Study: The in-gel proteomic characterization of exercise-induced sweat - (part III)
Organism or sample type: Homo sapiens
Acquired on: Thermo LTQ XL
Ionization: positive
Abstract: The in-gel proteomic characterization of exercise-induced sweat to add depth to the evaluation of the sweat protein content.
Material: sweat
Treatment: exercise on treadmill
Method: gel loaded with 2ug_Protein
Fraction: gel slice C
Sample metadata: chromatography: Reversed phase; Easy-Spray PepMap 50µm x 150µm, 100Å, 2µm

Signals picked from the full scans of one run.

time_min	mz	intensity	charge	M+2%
30.45	1143.454	2.0e4	-	-
30.45	889.662	1.9e4	-	-
30.45	396.223	9.2e3	-	-
30.57	969.448	5.7e4	2	-
30.57	1015.958	5.2e4	2	-
30.57	622.956	4.4e4	3	-
30.57	893.334	4.1e4	-	-
30.57	546.673	3.3e4	-	-
30.57	810.372	2.1e4	-	-
30.68	893.668	2.5e4	-	-
30.68	942.963	2.3e4	-	-
30.68	646.967	1.6e4	-	-
30.68	550.078	1.4e4	-	-
30.68	1027.451	1.2e4	-	-
30.81	1085.497	5.0e4	2	-
30.81	992.957	4.6e4	2	-
30.81	657.233	2.6e4	-	-
30.81	674.986	2.6e4	3	-
30.95	704.093	3.1e4	-	-
30.95	563.477	2.8e4	-	-
30.95	563.677	2.6e4	-	-
31.08	458.271	6.3e4	-	-
31.08	409.035	1.3e4	-	-
31.08	509.293	9.4e3	-	-
31.19	906.909	6.5e4	-	-
31.19	590.677	6.2e4	-	-
31.19	565.479	4.3e4	-	-
31.19	850.360	2.5e4	-	-
31.19	379.677	2.1e4	-	-
31.19	706.596	1.1e4	-	-
31.19	896.903	1.0e4	-	-
31.19	504.107	7.7e3	-	-
31.30	706.347	1.5e4	2	-
31.42	681.076	4.3e4	-	-
31.42	681.325	3.2e4	-	-
31.42	676.589	9.7e3	-	-
31.55	688.083	5.6e4	-	-
31.55	666.570	5.6e4	2	-
31.55	667.320	5.5e4	-	-
31.55	688.333	3.9e4	-	-
31.55	523.032	2.0e4	-	-
31.55	550.869	1.6e4	-	-
31.55	533.457	1.5e4	-	-
31.68	734.096	6.9e4	-	-
31.68	664.316	5.2e4	-	-
31.68	829.642	3.9e4	-	-
31.68	709.667	3.2e4	-	-
31.68	693.084	2.0e4	-	-
31.68	545.014	1.1e4	-	-
31.82	666.016	6.5e4	3	-
31.82	659.085	3.8e4	-	-
31.82	674.077	3.5e4	-	-
31.82	587.278	3.0e4	-	-
31.82	539.464	2.2e4	-	-
31.82	826.069	1.8e4	-	-
31.82	652.303	1.4e4	-	-
31.82	710.001	1.2e4	-	-
31.96	825.399	2.6e4	-	-
32.10	701.333	5.6e4	2	-
32.10	809.378	5.5e4	-	-
32.10	701.082	3.5e4	2	-
32.10	659.286	3.2e4	-	-
32.10	646.302	1.7e4	-	-
32.10	430.887	9.0e3	-	-
32.20	978.451	6.7e4	-	-
32.20	652.799	5.1e4	-	-
32.20	968.949	4.8e4	-	-
32.20	986.432	4.6e4	1	-
32.20	988.935	3.8e4	-	-
32.20	655.621	3.6e4	-	-
32.20	861.396	3.6e4	-	-
32.20	983.928	3.4e4	-	-
32.20	707.322	3.3e4	-	-
32.20	580.260	3.1e4	-	-
32.20	737.298	2.8e4	-	-
32.20	645.631	2.7e4	-	-
32.20	566.277	9.3e3	-	-
32.30	964.477	5.5e4	-	-
32.30	651.319	5.2e4	-	-
32.30	705.347	4.2e4	-	-
32.30	917.464	4.2e4	-	-
32.30	905.348	3.0e4	-	-
32.30	973.965	2.9e4	-	-
32.30	663.317	2.5e4	-	-
32.30	662.307	2.5e4	-	-
32.30	855.413	2.4e4	-	-
32.30	818.435	2.3e4	-	-
32.30	454.763	1.4e4	-	-
32.41	1020.534	6.4e4	1	-
32.41	500.266	5.5e4	-	-
32.41	610.805	3.1e4	-	-
32.41	528.279	1.7e4	-	-
32.41	702.083	1.4e4	-	-
32.54	1268.065	5.6e4	-	-
32.54	671.573	4.2e4	-	-
32.54	671.822	2.0e4	-	-
32.54	709.328	1.9e4	-	-
32.68	605.340	1.0e4	-	-
32.81	837.377	6.1e4	3	-
32.95	1100.068	7.3e4	-	-
32.95	661.696	6.6e4	-	-
32.95	661.095	6.0e4	-	-
32.95	551.415	4.5e4	-	-
32.95	831.425	4.3e4	-	-
32.95	402.988	2.1e4	-	-
33.09	899.377	4.9e4	-	-
33.09	674.325	1.4e4	-	-
33.23	882.996	5.2e4	3	-
33.23	1323.990	4.3e4	2	-
33.23	1127.461	3.6e4	-	-
33.35	888.337	5.5e4	-	-
33.35	670.725	4.9e4	-	-
33.35	1058.477	4.6e4	2	-
33.48	920.482	6.4e4	-	-
33.48	1118.045	5.3e4	-	-
33.48	1125.527	3.8e4	-	-
33.59	774.866	6.7e4	2	-
33.59	589.295	6.6e4	-	-
33.59	496.263	6.5e4	-	-
33.59	437.213	4.6e4	-	-
33.59	666.282	4.3e4	-	-
33.59	838.380	2.8e4	-	-
33.59	459.132	2.3e4	-	-
33.68	390.187	6.3e4	-	-
33.68	439.721	5.5e4	-	-
33.68	926.922	2.7e4	-	-
33.78	678.340	6.2e4	-	-
33.78	844.889	5.7e4	-	-
33.78	757.348	5.1e4	-	-
33.88	935.859	7.1e4	-	-
33.88	1106.469	6.4e4	-	-
33.88	854.393	6.4e4	2	-
33.88	990.435	5.3e4	-	-
33.88	929.376	4.4e4	-	-
33.88	612.260	4.1e4	-	-
33.88	848.394	3.2e4	-	-
33.97	595.767	5.8e4	-	-
33.97	378.096	5.4e4	-	-
33.97	644.800	5.3e4	-	-
33.97	706.776	4.9e4	-	-
33.97	691.792	4.9e4	-	-
33.97	702.303	3.0e4	-	-
34.07	597.297	7.3e4	-	-
34.07	454.276	6.7e4	-	-
34.07	482.271	6.0e4	-	-
34.07	636.407	5.8e4	-	-
34.07	737.465	5.4e4	-	-
34.07	535.359	5.4e4	-	-
34.07	697.368	5.3e4	-	-
34.07	388.291	5.1e4	-	-
34.07	795.435	4.4e4	-	-
34.07	369.260	4.4e4	-	-
34.07	666.427	3.8e4	-	-
34.07	740.365	3.2e4	-	-
34.07	671.074	3.0e4	-	-
34.31	619.270	4.4e4	-	-
34.31	552.875	3.3e4	-	-
34.31	1080.529	2.0e4	-	-
34.42	566.238	5.0e4	-	-
34.42	863.342	4.1e4	-	-
34.42	838.384	3.8e4	-	-
34.53	734.377	6.9e4	-	-
34.53	523.032	3.2e4	-	-
34.53	545.014	2.7e4	-	-
34.66	824.638	6.6e4	-	-
34.66	853.908	5.8e4	-	-
34.78	761.413	7.3e4	-	-
34.78	856.720	6.9e4	3	-
34.78	568.018	6.9e4	-	-
34.78	862.461	6.5e4	-	-
34.78	1135.534	6.0e4	-	-
34.78	628.539	5.9e4	-	-
34.78	1022.491	5.8e4	-	-
34.78	628.289	5.5e4	2	-
34.78	373.150	5.0e4	-	-
34.78	1250.601	4.7e4	-	-
34.78	1284.577	4.2e4	-	-
34.78	862.043	4.1e4	-	-
34.78	605.036	3.9e4	-	-
34.78	391.160	3.9e4	-	-
34.78	451.087	1.3e4	-	-
34.90	645.684	3.1e4	-	-
34.90	668.320	1.6e4	-	-
34.90	437.213	1.5e4	-	-
35.14	655.886	6.3e4	-	-
35.14	656.085	3.2e4	-	-
35.27	703.338	4.5e4	-	-
35.52	559.355	5.4e4	-	-
35.52	977.517	5.2e4	-	-
35.52	825.141	4.9e4	-	-
35.52	921.478	4.7e4	2	-
35.52	989.009	4.5e4	2	-
35.52	736.398	4.0e4	-	-
35.52	1092.568	4.0e4	-	-
35.52	849.479	3.1e4	-	-
35.52	863.467	2.4e4	-	-
35.52	484.515	2.3e4	-	-
35.52	430.087	1.4e4	-	-
35.64	714.374	5.1e4	-	-
35.64	851.380	3.1e4	-	-
